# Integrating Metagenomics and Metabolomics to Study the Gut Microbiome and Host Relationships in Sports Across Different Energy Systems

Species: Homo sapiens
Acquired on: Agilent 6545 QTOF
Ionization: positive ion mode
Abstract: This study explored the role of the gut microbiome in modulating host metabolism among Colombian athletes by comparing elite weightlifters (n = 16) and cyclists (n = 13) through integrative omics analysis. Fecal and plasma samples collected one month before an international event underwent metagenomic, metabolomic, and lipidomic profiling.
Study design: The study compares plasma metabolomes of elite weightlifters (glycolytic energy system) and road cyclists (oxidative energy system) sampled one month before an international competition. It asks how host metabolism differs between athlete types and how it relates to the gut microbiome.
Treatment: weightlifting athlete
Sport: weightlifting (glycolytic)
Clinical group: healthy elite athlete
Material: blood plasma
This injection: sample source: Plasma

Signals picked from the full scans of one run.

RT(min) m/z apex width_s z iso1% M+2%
10.63 651.199 1.4e3 3 - - -
10.63 466.353 1.4e3 4 - - -
10.63 661.228 1.3e3 6 - - -
10.63 641.174 1.3e3 5 - - -
10.65 584.263 6.4e3 4 - - -
10.65 593.243 2.5e3 9 - - -
10.65 235.206 2.1e3 34 - - -
10.65 583.253 1.5e3 4 - - -
10.67 281.052 7.8e3 5 - - -
10.67 225.043 5.0e3 5 - - -
10.67 297.082 3.4e3 6 - - -
10.67 207.033 2.4e3 6 - - -
10.68 118.097 1.2e3 28 - - -
10.71 77.039 3.1e3 6 - - -
10.71 132.102 1.4e3 6 - - -
10.73 282.279 1.2e3 4 - - -
10.75 106.942 1.6e3 20 - - -
10.76 314.306 5.9e3 4 - - -
10.76 296.296 2.8e3 5 - - -
10.76 105.070 1.6e3 4 - - -
10.78 412.321 3.0e3 5 - - -
10.80 418.307 4.6e3 4 - - -
10.80 77.941 2.3e3 51 - - -
10.80 243.006 1.2e3 11 - - -
10.80 99.959 1.2e3 6 - - -
10.83 158.154 1.2e3 15 - - -
10.85 295.227 4.2e3 7 - - -
10.85 579.293 3.4e3 6 1 52 -
10.85 269.117 3.0e3 4 - - -
10.85 116.972 2.1e3 8 - - -
10.85 304.317 1.7e3 9 - - -
10.86 277.217 4.0e3 4 - - -
10.86 409.219 2.4e3 3 - - -
10.86 442.352 1.8e3 6 - - -
10.88 526.293 7.8e3 5 1 32 -
10.88 385.273 3.9e3 4 1 25 -
10.88 242.284 1.4e3 7 - - -
10.90 603.293 8.5e3 5 1 51 14
10.90 1063.634 8.0e3 3 - - -
10.90 502.329 7.0e3 5 1 36 -
10.90 609.229 5.1e3 5 1 52 51
10.90 574.259 4.3e3 5 - - -
10.90 658.290 3.7e3 5 - - -
10.90 483.249 3.6e3 5 - - -
10.90 642.247 3.1e3 5 - - -
10.90 630.296 2.9e3 4 - - -
10.90 640.285 2.8e3 5 - - -
10.90 865.341 2.6e3 4 - - -
10.90 677.217 2.5e3 5 1 46 34
10.90 588.315 2.4e3 3 - - -
10.90 829.320 2.4e3 5 - - -
10.90 687.245 2.3e3 5 - - -
10.90 258.110 1.9e3 4 - - -
10.90 200.201 1.7e3 5 - - -
10.90 102.946 1.4e3 23 - - -
10.90 166.062 1.3e3 4 - - -
10.90 667.188 1.3e3 5 - - -
10.90 585.252 1.2e3 5 - - -
10.90 117.070 1.2e3 5 - - -
10.91 399.330 3.6e3 8 - - -
10.91 804.552 2.8e3 9 1 63 -
10.91 622.264 2.1e3 5 - - -
10.91 536.282 2.0e3 4 - - -
10.91 135.117 1.4e3 10 - - -
10.91 643.280 1.3e3 6 - - -
10.93 524.294 1.8e3 3 - - -
10.93 581.241 1.6e3 4 - - -
10.93 582.249 1.3e3 4 - - -
10.95 582.296 3.1e3 4 - - -
10.95 633.230 2.0e3 4 - - -
10.95 480.346 1.4e3 3 - - -
10.95 644.258 1.3e3 4 - - -
10.95 546.391 1.3e3 4 - - -
10.96 586.309 2.2e3 4 - - -
10.96 358.278 1.2e3 3 - - -
10.96 598.259 1.2e3 4 - - -
10.98 140.068 1.5e3 9 - - -
10.98 558.420 1.4e3 7 - - -
11.00 338.342 3.5e3 27 - - -
11.01 494.325 6.8e3 5 - - -
11.01 397.309 1.3e3 4 - - -
11.03 293.175 4.2e3 4 - - -
11.03 415.321 1.8e3 5 - - -
11.06 500.275 8.0e3 4 1 18 -
11.06 385.274 4.9e3 5 - - -
11.06 460.282 4.6e3 4 - - -
11.06 548.274 3.6e3 4 - - -
11.06 306.280 2.8e3 4 - - -
11.06 577.209 2.0e3 4 - - -
11.06 409.221 1.6e3 4 - - -
11.06 263.237 1.5e3 13 - - -
11.08 224.128 4.4e3 93 - - -
11.08 508.341 3.0e3 4 1 33 -
11.08 1003.578 2.4e3 4 1 71 -
11.08 222.113 1.5e3 37 - - -
11.08 216.063 1.5e3 4 - - -
11.09 484.282 2.4e3 3 - - -
11.09 806.573 2.3e3 5 - - -
11.09 256.300 1.7e3 10 - - -
11.09 107.086 1.3e3 13 - - -
11.11 590.321 8.0e3 4 1 33 -
11.11 606.297 2.7e3 4 - - -
11.11 1045.622 2.4e3 4 - - -
11.11 642.248 2.0e3 9 - - -
11.11 622.264 1.8e3 5 - - -
11.11 524.370 1.5e3 7 - - -
11.13 806.464 8.2e3 4 2 159 -
11.13 623.440 7.6e3 4 - - -
11.13 1068.633 7.6e3 3 - - -
11.13 281.296 6.8e3 5 - - -
11.13 574.260 6.7e3 6 1 29 75
11.13 539.314 6.7e3 5 1 26 -
11.13 483.248 5.2e3 7 - - -
11.13 1083.637 4.9e3 5 1 68 -
11.13 531.324 4.7e3 5 2 85 -
11.13 532.323 4.6e3 5 - - -
11.13 790.989 4.5e3 5 2 85 -
11.13 865.342 4.4e3 6 1 38 -
11.13 604.293 3.7e3 5 - - -
11.13 798.979 3.6e3 4 2 89 -
11.13 637.419 3.3e3 5 - - -
11.13 591.261 3.0e3 5 - - -
11.13 817.957 2.6e3 4 2 134 -
11.13 578.257 2.0e3 6 - - -
11.13 557.788 1.8e3 6 - - -
11.13 312.030 1.8e3 6 - - -
11.14 258.111 6.8e3 5 - - -
11.14 240.100 3.4e3 5 - - -
11.14 615.261 2.9e3 6 1 52 70
11.14 166.064 1.8e3 4 - - -
11.14 256.003 1.2e3 5 - - -
11.14 807.338 1.2e3 6 - - -
11.16 1074.655 7.2e3 4 2 103 -
11.16 818.964 6.6e3 5 2 65 -
11.16 1090.127 6.1e3 4 2 122 -
11.16 803.987 5.2e3 4 2 94 -
11.16 558.797 5.0e3 5 - - -
11.16 526.330 4.3e3 6 - - -
11.16 551.313 3.2e3 3 - - -
11.16 802.988 2.8e3 4 - - -
11.16 830.462 2.6e3 5 2 108 -
11.16 588.314 2.3e3 7 1 53 -
11.16 600.261 2.2e3 5 1 57 -
11.16 571.298 1.9e3 5 - - -
11.16 572.299 1.6e3 4 - - -
11.16 559.345 1.4e3 5 - - -
11.18 586.309 5.0e3 4 - - -
11.18 643.257 5.0e3 8 1 55 -
11.18 815.987 4.4e3 5 2 70 -
11.18 598.260 2.8e3 4 - - -
11.18 814.991 2.1e3 5 - - -
11.18 889.342 1.8e3 4 - - -
11.18 923.097 1.5e3 5 - - -
11.18 484.253 1.2e3 7 - - -
11.19 609.229 4.5e3 5 - - -
11.19 658.291 4.5e3 4 - - -
11.19 682.292 2.2e3 4 - - -
11.19 687.245 2.1e3 8 1 40 -
11.19 633.229 2.0e3 4 - - -
11.19 630.296 1.9e3 8 - - -
11.19 711.245 1.7e3 4 - - -
11.19 611.230 1.6e3 4 - - -
11.19 640.285 1.6e3 7 1 51 -
11.19 654.296 1.5e3 4 - - -
11.19 760.633 1.2e3 12 - - -
11.21 677.217 2.9e3 4 - - -
11.21 212.238 1.2e3 27 - - -
11.26 448.342 4.4e3 4 1 31 -
11.26 281.052 1.6e3 4 - - -
11.26 165.055 1.5e3 21 - - -
11.26 77.039 1.3e3 11 - - -
11.26 106.942 1.3e3 5 - - -
11.28 315.196 6.7e3 4 1 32 -
11.28 133.101 3.1e3 4 - - -
11.28 242.284 2.7e3 4 - - -
11.28 468.347 2.7e3 5 - - -
11.28 337.177 1.9e3 6 - - -
11.28 189.091 1.8e3 6 - - -
11.28 105.070 1.5e3 8 - - -
11.28 568.429 1.4e3 11 1 58 -
11.29 570.356 6.3e3 4 - - -
11.31 313.274 7.4e3 9 1 30 -
11.31 478.294 2.3e3 6 - - -
11.33 158.191 1.3e3 7 - - -
11.34 222.112 1.3e3 23 - - -
11.36 543.326 2.0e3 6 - - -
11.36 786.654 1.5e3 9 - - -
11.38 1017.675 3.2e3 4 - - -
11.38 619.251 2.2e3 7 - - -
11.38 552.259 1.9e3 5 - - -
11.38 578.256 1.5e3 6 - - -
11.38 567.261 1.4e3 4 - - -
11.38 87.924 1.3e3 47 - - -
11.38 399.357 1.2e3 7 - - -
11.39 538.309 8.0e3 6 1 35 26
11.39 522.798 7.1e3 4 2 86 -
11.39 770.465 6.9e3 4 2 118 -
11.39 1074.596 6.1e3 4 - - -
11.39 1035.639 5.5e3 4 1 64 -
11.39 166.063 5.2e3 4 - - -
11.39 459.249 5.0e3 6 1 32 -
11.39 1029.628 4.9e3 4 - - -
11.39 524.300 4.3e3 4 2 55 -
11.39 258.110 4.2e3 4 - - -
11.39 754.990 4.1e3 4 - - -
11.39 598.266 3.8e3 6 1 61 50
11.39 240.100 3.7e3 5 - - -
11.39 613.419 3.3e3 4 - - -
11.39 841.343 3.3e3 5 1 54 -
11.39 507.325 3.3e3 4 2 60 -
11.39 580.291 3.2e3 6 1 38 -
11.39 564.316 2.9e3 6 1 47 106
11.39 803.980 2.8e3 4 2 104 -
11.39 1091.597 2.8e3 4 - - -
11.39 525.298 2.7e3 4 - - -
11.39 591.263 2.5e3 6 - - -
11.39 515.814 2.4e3 4 - - -
11.39 508.823 2.0e3 4 - - -
11.39 277.217 1.7e3 10 - - -
11.39 830.499 1.6e3 5 - - -
11.39 823.333 1.6e3 5 - - -
11.39 550.259 1.5e3 4 - - -
11.39 788.983 1.4e3 4 - - -
11.39 475.223 1.2e3 4 - - -
11.41 579.262 3.3e3 6 1 40 -
11.41 663.244 2.8e3 7 - - -
11.41 606.297 2.2e3 7 - - -
11.41 783.337 2.2e3 5 - - -
11.41 653.216 1.9e3 7 - - -
11.41 863.324 1.4e3 5 - - -
11.42 585.229 6.4e3 7 - - -
11.42 528.309 4.4e3 4 - - -
11.42 780.553 4.3e3 12 - - -
11.42 634.291 3.6e3 4 1 27 -
11.42 804.552 3.4e3 19 - - -
11.42 618.248 3.3e3 7 - - -
11.42 806.569 2.8e3 20 1 45 -
11.42 327.078 2.7e3 4 - - -
11.42 587.228 2.4e3 6 - - -
11.42 588.234 1.7e3 6 - - -
11.42 820.529 1.3e3 10 - - -
11.42 684.274 1.3e3 5 - - -
11.44 506.362 4.4e3 4 - - -
11.44 369.353 1.3e3 7 - - -
11.44 768.554 1.2e3 14 - - -
11.46 184.100 2.0e3 3 - - -
11.46 346.008 1.8e3 16 - - -
11.46 372.312 1.6e3 5 - - -
11.46 412.344 1.3e3 5 - - -
11.46 132.102 1.2e3 18 - - -
11.46 82.938 1.2e3 10 - - -
11.49 592.338 2.2e3 4 - - -
11.49 451.156 1.1e3 13 - - -
11.51 77.039 1.5e3 9 - - -
11.52 75.946 6.2e3 17 - - -
11.52 239.164 3.0e3 4 - - -
11.52 179.144 2.3e3 4 - - -
11.52 209.153 1.9e3 7 - - -
11.52 315.195 1.6e3 9 - - -
11.52 105.070 1.4e3 12 - - -
11.52 256.301 1.3e3 9 - - -
11.52 504.345 1.3e3 6 - - -
11.52 135.081 1.2e3 10 - - -
11.52 118.097 1.2e3 9 - - -
11.54 119.086 2.9e3 6 - - -
11.54 344.317 1.3e3 4 - - -
11.56 194.118 4.2e3 30 1 19 -
11.56 211.132 3.8e3 7 - - -
11.56 133.101 1.2e3 8 - - -
11.56 271.320 1.1e3 9 - - -
11.57 338.342 4.8e3 14 - - -
11.57 191.086 4.0e3 4 - - -
11.57 568.428 1.6e3 12 - - -
11.59 149.023 4.0e3 15 - - -
11.59 476.275 3.9e3 4 - - -
11.59 436.284 3.0e3 4 - - -
11.59 314.278 2.5e3 10 - - -
11.59 282.280 2.2e3 4 - - -
11.59 805.555 1.7e3 28 - - -
11.59 455.336 1.7e3 3 - - -
11.59 510.212 1.2e3 4 - - -
11.61 504.308 5.3e3 4 - - -
11.61 121.101 1.5e3 8 - - -
11.61 298.380 1.4e3 39 - - -
11.62 249.185 8.5e3 5 - - -
11.64 766.487 2.8e3 3 2 86 -
11.64 949.625 2.3e3 5 - - -
11.64 460.253 1.8e3 9 - - -
11.64 515.363 1.4e3 9 - - -
11.64 593.263 1.3e3 8 - - -
11.66 762.979 7.9e3 6 2 94 -
11.66 314.030 3.4e3 6 - - -
11.66 312.029 3.0e3 4 - - -
11.66 566.308 2.0e3 9 - - -
11.66 798.923 1.8e3 6 - - -
11.66 757.491 1.7e3 5 - - -
11.66 769.968 1.2e3 4 - - -
11.67 599.441 8.4e3 5 - - -
11.67 1010.646 5.4e3 5 2 120 -
11.67 507.325 5.3e3 6 2 88 -
11.67 166.063 5.1e3 6 - - -
11.67 1091.598 4.1e3 6 1 70 49
11.67 897.691 2.7e3 4 - - -
11.67 570.356 2.3e3 5 - - -
11.67 550.259 2.3e3 8 - - -
11.67 771.014 2.2e3 5 - - -
11.67 256.003 2.1e3 5 - - -
11.67 267.647 2.0e3 5 - - -
11.67 522.837 2.0e3 5 - - -
11.67 352.187 1.9e3 5 - - -
11.67 1017.130 1.9e3 5 - - -
11.67 316.025 1.8e3 5 - - -
11.67 237.992 1.6e3 5 - - -
11.67 140.544 1.6e3 5 - - -
11.67 1015.153 1.4e3 5 - - -
11.67 1050.603 1.2e3 5 - - -
11.69 754.990 6.1e3 7 2 88 -
11.69 552.260 3.9e3 8 1 42 42
11.69 580.293 3.0e3 10 - - -
11.69 567.263 2.7e3 7 - - -
11.69 240.099 2.3e3 6 - - -
11.69 1043.136 2.1e3 5 2 90 -
11.69 748.541 2.1e3 10 - - -
11.69 756.037 1.7e3 7 - - -
11.69 450.359 1.6e3 5 - - -
11.69 1045.140 1.5e3 5 - - -
11.71 459.249 6.6e3 8 - - -
11.71 1035.638 5.8e3 8 1 64 -
11.71 841.342 5.8e3 8 1 35 -
11.71 1074.596 4.5e3 7 1 86 38
11.71 598.266 4.5e3 8 1 46 46
11.71 613.419 3.7e3 7 1 42 -
11.71 591.263 3.4e3 8 1 56 -
11.71 765.984 3.2e3 4 - - -
11.71 781.454 2.4e3 4 2 115 -
11.71 1030.120 2.4e3 5 1 64 -
11.71 568.338 2.3e3 11 - - -
11.71 1042.587 2.1e3 6 - - -
11.71 782.956 2.0e3 6 2 56 -
11.71 497.061 1.8e3 6 - - -
11.71 1028.165 1.8e3 4 2 112 -
11.71 283.264 1.5e3 16 - - -
11.71 1083.621 1.3e3 7 - - -
11.71 1055.633 1.3e3 5 - - -
11.71 565.318 1.2e3 8 - - -
11.71 1090.594 1.2e3 6 - - -
11.72 1017.689 6.9e3 8 - - -
11.72 339.290 5.7e3 4 - - -
11.72 104.127 4.7e3 9 - - -
11.72 480.310 4.6e3 5 1 47 -
11.72 540.308 2.6e3 9 - - -
11.72 533.787 2.0e3 9 - - -
11.72 805.316 1.9e3 4 - - -
11.72 128.951 1.6e3 12 - - -
11.72 863.324 1.5e3 8 - - -
11.72 475.222 1.5e3 7 - - -
11.72 578.255 1.5e3 12 - - -
11.72 830.499 1.3e3 9 - - -
11.72 783.337 1.2e3 10 - - -
11.74 585.229 4.5e3 5 1 40 -
11.74 618.248 3.3e3 6 1 47 20
11.74 341.269 3.2e3 3 - - -
11.74 606.298 3.1e3 6 - - -
11.74 579.262 2.9e3 10 - - -
11.74 705.521 1.2e3 7 - - -
11.75 634.290 5.1e3 5 1 36 -
11.75 663.244 3.2e3 6 1 41 -
11.75 653.217 3.1e3 4 - - -
11.75 643.186 2.0e3 5 - - -
11.75 616.288 1.9e3 6 - - -
11.75 106.992 1.6e3 10 - - -
11.77 572.438 3.4e3 10 - - -
11.77 608.296 1.6e3 10 - - -
11.77 424.342 1.3e3 5 - - -
11.77 787.663 1.2e3 16 - - -
11.79 704.516 2.6e3 9 - - -
11.79 524.406 2.5e3 5 - - -
11.79 485.265 2.4e3 5 - - -
11.79 286.312 2.2e3 5 - - -
11.79 504.344 2.0e3 7 - - -
11.79 867.357 1.6e3 5 - - -
11.79 1041.648 1.5e3 5 - - -
11.79 689.261 1.5e3 5 1 61 -
11.80 528.309 7.0e3 4 1 38 -
11.80 184.100 4.5e3 7 - - -
11.80 621.274 4.3e3 6 1 52 -
11.80 611.245 3.7e3 6 1 45 59
11.80 564.324 3.4e3 4 - - -
11.80 644.263 2.7e3 5 1 60 -
11.80 660.308 1.8e3 5 - - -
11.80 605.278 1.8e3 4 - - -
11.80 614.249 1.6e3 5 - - -
11.80 230.248 1.5e3 9 - - -
11.80 534.354 1.5e3 6 - - -
11.80 642.303 1.5e3 4 - - -
11.80 235.206 1.2e3 29 - - -
11.82 240.269 5.1e3 6 1 19 -
11.82 616.464 3.8e3 9 1 36 -
11.82 660.490 3.7e3 9 1 29 -
11.82 78.997 3.5e3 17 - - -
